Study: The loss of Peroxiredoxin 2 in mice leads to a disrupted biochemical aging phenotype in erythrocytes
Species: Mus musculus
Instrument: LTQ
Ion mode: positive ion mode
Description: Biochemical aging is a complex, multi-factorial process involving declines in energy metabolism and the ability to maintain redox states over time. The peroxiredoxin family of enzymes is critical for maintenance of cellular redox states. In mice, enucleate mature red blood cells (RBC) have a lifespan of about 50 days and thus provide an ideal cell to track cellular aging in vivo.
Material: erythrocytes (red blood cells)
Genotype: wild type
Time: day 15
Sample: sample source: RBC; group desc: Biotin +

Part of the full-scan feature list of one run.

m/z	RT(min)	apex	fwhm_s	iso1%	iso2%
178.2	5.38	2.8e4	8	-	-
491.3	5.38	2.5e4	4	-	-
586.4	5.38	2.3e4	2	-	-
862.1	5.38	1.9e4	5	-	-
581.3	5.38	1.5e4	5	-	-
541.3	5.38	1.5e4	2	-	-
562.2	5.38	1.4e4	12	-	-
814.5	5.39	6.9e4	13	-	-
392.2	5.39	5.1e4	17	-	-
269.2	5.39	3.8e4	14	-	-
532.2	5.39	3.6e4	3	-	-
639.9	5.39	3.0e4	3	-	-
160.3	5.39	2.6e4	11	-	-
764.4	5.39	2.5e4	2	-	-
485.3	5.39	2.4e4	3	-	-
708.3	5.39	2.2e4	4	-	-
783.3	5.39	2.1e4	5	-	-
818.4	5.39	1.7e4	3	-	-
621.4	5.39	1.4e4	5	-	-
623.5	5.39	1.3e4	4	-	-
711.7	5.39	1.2e4	2	-	-
264.2	5.39	4.3e4	2	-	-
742.5	5.39	4.2e4	4	-	-
709.7	5.39	2.6e4	6	-	-
482.3	5.39	2.2e4	7	-	-
648.1	5.39	2.1e4	3	-	-
614.3	5.39	2.0e4	10	-	-
824.1	5.39	2.0e4	3	-	-
605.3	5.39	1.8e4	6	-	-
846.3	5.39	1.8e4	5	-	-
665.3	5.39	1.7e4	3	-	-
517.2	5.39	1.6e4	4	-	-
691.4	5.39	1.4e4	3	-	-
674.0	5.39	1.3e4	2	-	-
163.2	5.39	1.2e4	7	-	-
720.5	5.40	6.7e4	5	-	-
299.2	5.40	4.8e4	20	-	-
469.3	5.40	4.7e4	5	-	-
494.3	5.40	3.7e4	8	-	-
790.4	5.40	3.5e4	7	-	-
467.2	5.40	3.0e4	8	-	-
717.7	5.40	2.5e4	2	-	-
788.8	5.40	2.3e4	5	-	-
644.6	5.40	2.1e4	3	-	-
174.2	5.40	2.0e4	18	-	-
799.3	5.40	1.9e4	4	-	-
332.1	5.41	4.6e4	4	-	-
489.3	5.41	3.9e4	3	-	-
351.4	5.41	3.4e4	2	-	-
490.2	5.41	3.4e4	8	-	-
667.6	5.41	2.9e4	1	-	-
284.3	5.41	2.7e4	9	-	-
452.1	5.41	2.6e4	16	-	-
523.1	5.41	2.1e4	5	-	-
853.3	5.41	1.9e4	4	-	-
250.2	5.41	1.8e4	2	-	-
877.1	5.41	1.8e4	4	-	-
149.1	5.41	1.8e4	16	-	-
892.4	5.41	1.3e4	5	-	-
488.1	5.41	6.9e4	4	-	-
533.4	5.41	5.0e4	4	-	-
493.3	5.41	4.5e4	4	-	-
672.7	5.41	4.1e4	2	-	-
746.8	5.41	4.1e4	3	-	-
268.2	5.41	3.5e4	4	-	-
844.1	5.41	3.2e4	3	-	-
539.4	5.41	2.9e4	4	-	-
781.8	5.41	2.8e4	1	-	-
842.7	5.41	2.8e4	2	-	-
695.6	5.41	2.5e4	4	-	-
582.8	5.41	2.3e4	3	-	-
823.5	5.41	1.8e4	7	-	-
738.1	5.41	1.6e4	3	-	-
191.3	5.41	1.4e4	4	-	-
687.4	5.41	1.3e4	3	-	-
316.1	5.42	5.3e4	13	-	-
451.1	5.42	3.2e4	7	-	-
253.3	5.42	3.0e4	8	-	-
795.5	5.42	3.0e4	11	-	-
858.5	5.42	2.8e4	3	-	-
495.3	5.42	2.7e4	9	-	-
646.0	5.42	2.6e4	6	-	-
809.5	5.42	2.2e4	2	-	-
350.2	5.42	2.0e4	5	-	-
596.1	5.42	1.9e4	2	-	-
685.6	5.42	1.8e4	2	-	-
851.3	5.42	1.8e4	4	-	-
700.3	5.42	1.7e4	4	-	-
529.3	5.42	1.6e4	5	-	-
160.2	5.42	1.3e4	2	-	-
153.2	5.42	1.2e4	3	-	-
190.2	5.42	9.4e3	3	-	-
570.4	5.43	3.3e4	3	-	-
773.5	5.43	4.9e4	5	-	-
285.2	5.43	4.0e4	3	-	-
775.8	5.43	2.9e4	3	-	-
497.2	5.43	2.3e4	5	-	-
693.5	5.43	2.1e4	4	-	-
803.3	5.43	1.8e4	6	-	-
362.9	5.44	7.2e4	2	-	-
461.4	5.44	6.2e4	2	-	-
263.2	5.44	5.2e4	2	-	-
836.8	5.44	3.8e4	3	-	-
714.0	5.44	2.4e4	2	-	-
942.6	5.44	2.2e4	2	-	-
558.1	5.44	2.1e4	5	-	-
722.2	5.45	6.0e4	4	-	-
841.6	5.45	3.1e4	2	-	-
536.1	5.45	2.3e4	4	-	-
690.2	5.45	2.2e4	5	-	-
772.4	5.45	7.0e4	6	-	-
486.1	5.45	6.6e4	3	37	-
654.1	5.45	6.0e4	2	37	-
854.5	5.45	4.9e4	2	43	-
468.1	5.45	4.1e4	10	-	-
725.5	5.45	3.7e4	7	-	-
437.4	5.45	3.2e4	4	-	-
727.5	5.45	2.6e4	5	-	-
684.0	5.45	2.2e4	3	-	-
830.8	5.45	2.2e4	2	-	-
275.3	5.45	2.2e4	2	-	-
751.4	5.45	1.7e4	3	-	-
758.4	5.45	1.6e4	3	-	-
538.1	5.45	1.5e4	3	-	-
763.6	5.45	1.2e4	2	-	-
919.6	5.45	1.2e4	4	-	-
449.5	5.46	5.0e4	8	-	-
595.4	5.46	4.9e4	1	54	-
432.4	5.46	4.7e4	7	-	-
319.2	5.46	4.6e4	5	-	-
683.3	5.46	3.9e4	3	-	-
771.5	5.46	3.8e4	9	-	-
639.5	5.46	3.8e4	2	-	-
827.5	5.46	3.5e4	5	-	-
553.5	5.46	2.9e4	4	-	-
875.5	5.46	2.5e4	9	-	-
537.1	5.46	2.0e4	4	-	-
631.7	5.46	1.9e4	3	-	-
710.7	5.46	1.6e4	3	-	-
686.4	5.46	1.4e4	5	-	-
947.9	5.46	9.1e3	2	-	-
551.5	5.47	7.2e4	3	-	-
424.2	5.47	6.5e4	5	-	-
747.6	5.47	3.6e4	3	-	-
726.4	5.47	3.1e4	8	-	-
843.4	5.47	3.0e4	3	-	-
499.4	5.47	3.0e4	4	-	-
224.2	5.47	2.7e4	23	-	-
610.1	5.47	2.5e4	6	-	-
729.0	5.47	2.2e4	5	-	-
184.2	5.47	2.0e4	18	-	-
326.2	5.47	6.4e4	3	-	-
794.5	5.47	5.4e4	11	-	-
327.4	5.47	5.0e4	3	-	-
511.8	5.47	4.7e4	4	-	-
317.4	5.47	4.6e4	3	-	-
404.3	5.47	4.2e4	5	-	-
578.4	5.47	3.9e4	4	-	-
628.2	5.47	3.8e4	3	-	-
739.1	5.47	2.9e4	4	-	-
862.5	5.47	2.3e4	1	-	-
228.3	5.47	2.3e4	6	-	-
877.7	5.47	2.1e4	9	-	-
793.6	5.47	2.0e4	3	-	-
615.2	5.47	1.8e4	3	-	-
657.3	5.47	1.6e4	2	-	-
718.6	5.48	6.6e4	3	-	-
832.1	5.48	5.9e4	2	-	-
628.8	5.48	4.9e4	3	-	-
278.2	5.48	4.9e4	3	-	-
778.4	5.48	4.7e4	4	-	-
717.4	5.48	3.8e4	3	-	-
629.3	5.48	3.4e4	2	-	-
630.4	5.48	3.3e4	4	-	-
721.5	5.48	3.2e4	10	-	-
716.5	5.48	3.2e4	5	65	-
741.2	5.48	2.8e4	3	-	-
543.3	5.48	2.6e4	2	-	-
513.3	5.48	2.5e4	6	-	-
797.6	5.48	2.5e4	10	-	-
626.5	5.48	2.0e4	2	-	-
706.5	5.48	1.9e4	8	-	-
731.4	5.48	1.7e4	4	-	-
613.8	5.48	1.5e4	3	-	-
670.0	5.48	1.5e4	2	-	-
177.1	5.48	1.2e4	5	-	-
723.1	5.48	6.3e4	2	-	-
509.5	5.48	4.2e4	3	-	-
369.4	5.48	4.1e4	3	-	-
364.2	5.48	3.7e4	2	-	-
310.2	5.48	3.7e4	5	-	-
511.3	5.48	3.4e4	3	-	-
196.1	5.48	3.3e4	3	-	-
740.3	5.48	2.5e4	8	-	-
658.4	5.48	1.9e4	8	-	-
783.3	5.48	1.9e4	3	-	-
865.6	5.48	1.5e4	5	-	-
622.2	5.49	3.6e4	9	57	-
719.0	5.49	3.1e4	5	-	-
800.4	5.49	2.6e4	2	-	-
572.3	5.49	2.6e4	6	-	-
903.5	5.49	2.4e4	8	-	-
729.5	5.49	2.3e4	7	-	-
596.1	5.49	1.1e4	4	-	-
850.4	5.50	6.2e4	2	52	-
500.2	5.50	6.2e4	2	-	-
321.3	5.50	5.8e4	4	-	-
505.3	5.50	5.7e4	3	-	-
651.5	5.50	3.2e4	2	-	-
881.5	5.50	2.7e4	2	-	-
607.7	5.50	2.4e4	3	-	-
867.7	5.50	2.3e4	2	-	-
160.4	5.50	2.2e4	3	-	-
575.5	5.50	2.1e4	3	-	-
656.3	5.50	2.0e4	3	-	-
870.4	5.50	1.7e4	3	86	-
684.5	5.50	1.3e4	5	-	-
450.1	5.50	5.5e4	4	-	-
782.3	5.50	2.3e4	6	-	-
212.2	5.50	2.3e4	20	-	-
189.2	5.50	1.9e4	6	-	-
743.8	5.50	1.8e4	4	-	-
856.2	5.50	1.8e4	2	-	-
789.5	5.50	1.7e4	5	-	-
216.2	5.50	1.5e4	5	-	-
673.1	5.50	1.4e4	5	-	-
667.4	5.50	1.4e4	5	-	-
516.3	5.51	3.7e4	3	-	-
805.4	5.51	3.6e4	5	-	-
819.0	5.51	2.6e4	4	-	-
608.4	5.51	2.3e4	3	-	-
605.4	5.51	2.0e4	5	-	-
733.6	5.51	1.9e4	11	-	-
476.3	5.52	4.3e4	2	-	-
604.3	5.52	3.0e4	4	-	-
776.4	5.52	2.7e4	10	-	-
607.3	5.52	2.7e4	5	-	-
606.4	5.52	2.7e4	3	-	-
860.7	5.52	2.4e4	4	-	-
681.8	5.52	2.3e4	4	-	-
693.5	5.52	2.0e4	4	-	-
645.4	5.52	1.9e4	4	-	-
251.2	5.52	1.8e4	7	-	-
565.4	5.52	1.5e4	5	-	-
913.9	5.52	1.5e4	4	-	-
188.1	5.52	1.4e4	3	-	-
618.3	5.52	1.3e4	2	-	-
453.4	5.52	6.1e4	5	-	-
842.5	5.52	5.3e4	2	54	-
777.7	5.52	3.7e4	3	-	-
831.9	5.52	3.5e4	4	-	-
798.2	5.52	3.0e4	4	55	-
776.7	5.52	3.0e4	3	-	-
876.4	5.52	2.8e4	4	-	-
847.4	5.52	2.3e4	4	-	-
632.3	5.52	2.1e4	3	-	-
694.4	5.52	2.0e4	2	54	-
104.2	5.52	1.8e4	5	-	-
247.2	5.52	1.5e4	6	-	-
647.1	5.52	1.3e4	3	-	-
155.1	5.52	1.1e4	6	-	-
746.5	5.53	5.7e4	6	-	-
784.4	5.53	5.7e4	7	-	-
344.2	5.53	5.6e4	5	-	-
806.3	5.53	5.0e4	3	66	-
637.4	5.53	4.4e4	2	45	-
664.4	5.53	4.1e4	3	-	-
443.4	5.53	3.9e4	2	-	-
774.5	5.53	3.8e4	7	-	-
485.3	5.53	3.6e4	3	-	-
580.3	5.53	3.3e4	4	-	-
635.3	5.53	3.1e4	2	-	-
844.5	5.53	2.7e4	3	-	-
715.8	5.53	2.3e4	5	-	-
779.3	5.53	2.2e4	8	-	-
853.5	5.53	2.2e4	2	-	-
688.4	5.53	2.2e4	4	-	-
624.4	5.53	2.1e4	11	-	-
762.1	5.53	2.0e4	2	-	-
242.3	5.53	1.6e4	2	-	-
211.1	5.53	1.3e4	3	-	-
235.2	5.53	1.3e4	9	-	-
703.5	5.53	1.3e4	7	-	-
696.4	5.53	1.2e4	3	-	-
594.3	5.54	6.2e4	2	-	-
806.5	5.54	4.9e4	5	67	-
636.4	5.54	4.5e4	2	-	-
644.4	5.54	3.9e4	2	-	-
600.3	5.54	3.5e4	3	-	-
802.4	5.54	3.4e4	3	-	-
306.4	5.54	3.1e4	5	-	-
488.2	5.54	3.1e4	2	-	-
381.3	5.54	2.8e4	5	-	-
681.1	5.54	2.7e4	4	-	-
719.5	5.54	2.5e4	2	-	-
848.6	5.54	2.4e4	3	-	-
866.4	5.54	2.3e4	3	-	-
682.3	5.54	2.1e4	5	-	-
630.0	5.54	2.0e4	3	-	-
779.8	5.54	1.9e4	3	-	-
259.2	5.54	1.9e4	5	-	-
574.4	5.54	1.8e4	6	-	-
614.3	5.54	1.8e4	3	-	-
437.1	5.54	1.7e4	4	-	-
892.4	5.54	1.6e4	4	-	-
230.2	5.54	1.3e4	9	-	-
277.2	5.54	1.3e4	3	-	-
236.2	5.54	1.2e4	2	-	-
649.4	5.54	7.0e4	1	-	-
517.7	5.54	6.7e4	2	-	-
556.2	5.54	5.4e4	2	-	-
796.5	5.54	5.1e4	2	-	-
823.6	5.54	5.0e4	2	-	-
410.6	5.54	4.9e4	6	-	-
820.5	5.54	4.6e4	2	39	-
846.3	5.54	4.4e4	3	-	-
378.3	5.54	4.4e4	3	-	-
752.3	5.54	4.3e4	9	-	-
767.8	5.54	3.9e4	3	-	-
634.4	5.54	3.8e4	2	-	-
685.5	5.54	3.7e4	3	-	-
616.3	5.54	3.7e4	3	-	-
483.5	5.54	3.2e4	2	-	-
862.3	5.54	2.7e4	3	64	-
284.4	5.54	2.3e4	3	-	-
872.3	5.54	2.1e4	3	-	-
742.7	5.54	2.1e4	4	-	-
864.4	5.54	2.0e4	7	-	-
877.0	5.54	2.0e4	6	-	-
460.2	5.54	1.8e4	2	-	-
882.1	5.54	1.7e4	3	-	-
493.3	5.54	1.3e4	2	-	-
335.1	5.55	6.4e4	2	-	-
663.4	5.55	6.1e4	3	-	-
586.1	5.55	5.1e4	2	-	-
147.2	5.55	5.0e4	16	-	-
473.3	5.55	4.4e4	2	-	-
512.4	5.55	4.3e4	2	-	-
905.4	5.55	2.5e4	5	61	-
660.5	5.55	2.3e4	7	64	-
462.4	5.55	2.2e4	2	-	-
878.5	5.55	2.2e4	2	-	-
461.2	5.55	2.0e4	3	-	-
803.1	5.55	1.9e4	2	-	-
691.4	5.55	1.8e4	2	-	-
492.4	5.55	1.8e4	8	-	-
657.2	5.55	1.8e4	2	-	-
915.5	5.55	1.3e4	3	-	-
593.4	5.55	9.3e3	3	-	-
366.3	5.56	6.6e4	3	-	-
337.1	5.56	5.7e4	4	-	-
728.2	5.56	3.7e4	6	-	-
350.3	5.56	2.2e4	5	-	-
514.3	5.56	1.6e4	10	-	-
536.3	5.56	1.4e4	6	-	-
566.3	5.56	1.4e4	6	-	-
260.1	5.56	1.3e4	5	-	-
193.2	5.56	1.2e4	5	-	-
380.3	5.56	7.3e4	2	-	-
578.3	5.56	6.0e4	2	27	-
341.2	5.56	5.8e4	2	-	-
424.3	5.56	5.4e4	2	-	-
665.4	5.56	4.5e4	3	-	-
339.4	5.56	4.4e4	2	-	-
305.3	5.56	3.3e4	4	-	-
747.4	5.56	2.3e4	2	-	-
564.3	5.56	2.2e4	5	-	-
791.2	5.56	1.5e4	5	-	-
632.1	5.56	1.4e4	2	-	-
491.3	5.56	1.2e4	3	-	-
328.1	5.57	5.8e4	3	-	-
810.5	5.57	5.2e4	6	-	-
486.2	5.57	3.4e4	2	-	-
904.4	5.57	2.4e4	7	-	-
744.4	5.57	1.9e4	5	-	-
558.2	5.57	1.8e4	2	-	-
179.2	5.57	1.4e4	2	-	-
143.2	5.57	1.3e4	2	-	-
346.2	5.58	6.6e4	3	-	-
508.1	5.58	2.6e4	2	-	-
529.5	5.58	2.4e4	2	-	-
620.3	5.58	1.9e4	5	-	-
898.2	5.58	1.3e4	3	-	-
619.5	5.58	9.3e3	4	-	-
510.3	5.58	8.7e3	3	-	-
270.3	5.58	7.2e4	2	-	-
506.2	5.58	4.2e4	2	-	-
118.3	5.58	8.6e3	6	-	-
451.2	5.58	8.1e3	4	-	-
694.6	5.59	7.3e4	4	-	-
666.4	5.59	1.4e4	2	-	-
866.3	5.59	8.7e3	2	-	-
679.4	5.60	2.0e4	3	-	-
494.4	5.60	1.2e4	2	-	-
650.4	5.60	6.2e4	2	37	-
745.7	5.60	3.4e4	2	-	-
556.2	5.60	3.3e4	2	-	-
748.7	5.60	2.3e4	3	-	-
191.2	5.60	1.2e4	4	-	-
791.5	5.61	4.0e4	3	-	-
